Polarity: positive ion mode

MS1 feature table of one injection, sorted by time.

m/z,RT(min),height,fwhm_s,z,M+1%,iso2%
328.263,14.46,3.9e1,5,-,-,-
656.277,14.47,2.9e1,3,-,-,-
243.884,14.48,8.0e1,4,-,-,-
108.905,14.49,3.0e1,6,-,-,-
284.905,14.49,2.8e1,6,-,-,-
712.455,14.49,2.6e1,3,-,-,-
432.259,14.50,5.8e1,5,-,-,-
733.555,14.50,3.6e1,17,-,-,-
242.952,14.51,5.2e1,4,-,-,-
715.196,14.52,3.0e1,11,-,-,-
391.274,14.53,4.7e1,5,-,-,-
140.992,14.53,4.7e1,6,-,-,-
186.982,14.53,2.3e1,10,-,-,-
507.179,14.54,7.2e1,19,-,-,-
472.255,14.54,3.8e1,5,-,-,-
779.530,14.55,5.5e1,10,-,-,-
757.481,14.55,3.8e1,7,-,-,-
953.441,14.55,2.3e1,4,-,-,-
367.259,14.56,3.4e1,5,-,-,-
366.251,14.57,2.9e1,4,-,-,-
223.983,14.57,2.8e1,8,-,-,-
177.053,14.58,7.8e1,38,-,-,-
784.474,14.58,7.8e1,7,1,48,-
638.425,14.58,6.7e1,7,1,53,-
487.219,14.58,4.4e1,12,-,-,-
619.416,14.58,4.3e1,6,-,-,-
780.548,14.58,3.4e1,10,-,-,-
606.107,14.58,2.7e1,13,-,-,-
365.240,14.58,2.6e1,5,-,-,-
583.411,14.59,6.6e1,7,-,-,-
140.997,14.59,4.0e1,4,-,-,-
585.430,14.59,3.4e1,4,-,-,-
632.401,14.59,3.2e1,9,-,-,-
582.402,14.59,2.9e1,11,-,-,-
738.498,14.59,2.7e1,12,-,-,-
634.416,14.59,6.7e1,12,-,-,-
317.211,14.59,3.3e1,6,-,-,-
756.549,14.59,2.7e1,4,-,-,-
391.283,14.60,4.6e1,6,-,-,-
657.436,14.60,4.3e1,4,-,-,-
557.391,14.60,3.6e1,6,-,-,-
565.400,14.60,3.3e1,4,-,-,-
108.908,14.60,2.5e1,4,-,-,-
223.988,14.60,2.5e1,7,-,-,-
656.422,14.61,5.7e1,5,-,-,-
631.387,14.61,4.4e1,13,-,-,-
649.405,14.61,3.8e1,14,-,-,-
732.555,14.62,7.1e1,37,-,-,-
450.273,14.62,5.9e1,5,-,-,-
635.420,14.62,3.8e1,8,-,-,-
382.244,14.62,3.5e1,5,-,-,-
598.399,14.63,2.7e1,6,-,-,-
432.258,14.64,5.5e1,6,-,-,-
557.399,14.64,2.5e1,5,-,-,-
391.278,14.65,3.5e1,4,-,-,-
897.523,14.65,3.3e1,8,-,-,-
736.486,14.65,3.1e1,13,1,53,-
115.966,14.67,3.6e1,5,-,-,-
108.905,14.67,3.0e1,6,-,-,-
778.538,14.68,9.0e1,11,-,-,-
655.390,14.68,2.8e1,7,-,-,-
238.179,14.70,6.3e1,7,-,-,-
294.241,14.70,5.4e1,7,-,-,-
450.267,14.70,4.8e1,7,-,-,-
236.160,14.70,3.4e1,6,-,-,-
265.069,14.70,6.3e1,8,-,-,-
311.239,14.70,4.4e1,4,-,-,-
756.537,14.70,3.0e1,4,-,-,-
295.243,14.70,2.9e1,3,-,-,-
247.220,14.71,2.8e1,5,-,-,-
264.863,14.72,1.0e2,8,-,-,-
263.953,14.72,9.4e1,6,-,-,-
897.510,14.72,3.3e1,6,1,49,-
328.244,14.73,6.9e1,10,-,-,-
236.165,14.73,5.0e1,11,-,-,-
260.234,14.73,4.4e1,10,-,-,-
607.100,14.73,2.9e1,8,-,-,-
736.481,14.74,2.7e1,9,-,-,-
738.481,14.74,2.4e1,10,-,-,-
303.273,14.74,2.3e1,3,-,-,-
238.176,14.76,5.1e1,4,-,-,-
223.182,14.76,4.3e1,5,-,-,-
245.878,14.76,4.2e1,8,-,-,-
897.504,14.78,3.0e1,4,-,-,-
276.228,14.79,2.8e1,4,-,-,-
487.223,14.80,4.8e1,8,-,-,-
634.409,14.80,3.6e1,8,-,-,-
607.105,14.80,3.4e1,15,-,-,-
655.405,14.80,3.2e1,4,-,-,-
265.256,14.81,8.0e1,3,-,-,-
284.907,14.81,3.4e1,4,-,-,-
229.142,14.81,3.2e1,6,-,-,-
143.960,14.82,6.2e1,8,-,-,-
507.176,14.82,5.8e1,7,-,-,-
108.907,14.82,3.6e1,11,-,-,-
106.904,14.82,3.4e1,18,-,-,-
715.198,14.82,2.6e1,4,-,-,-
570.510,14.82,2.4e1,4,-,-,-
317.204,14.83,2.7e1,9,-,-,-
271.275,14.83,2.6e1,3,-,-,-
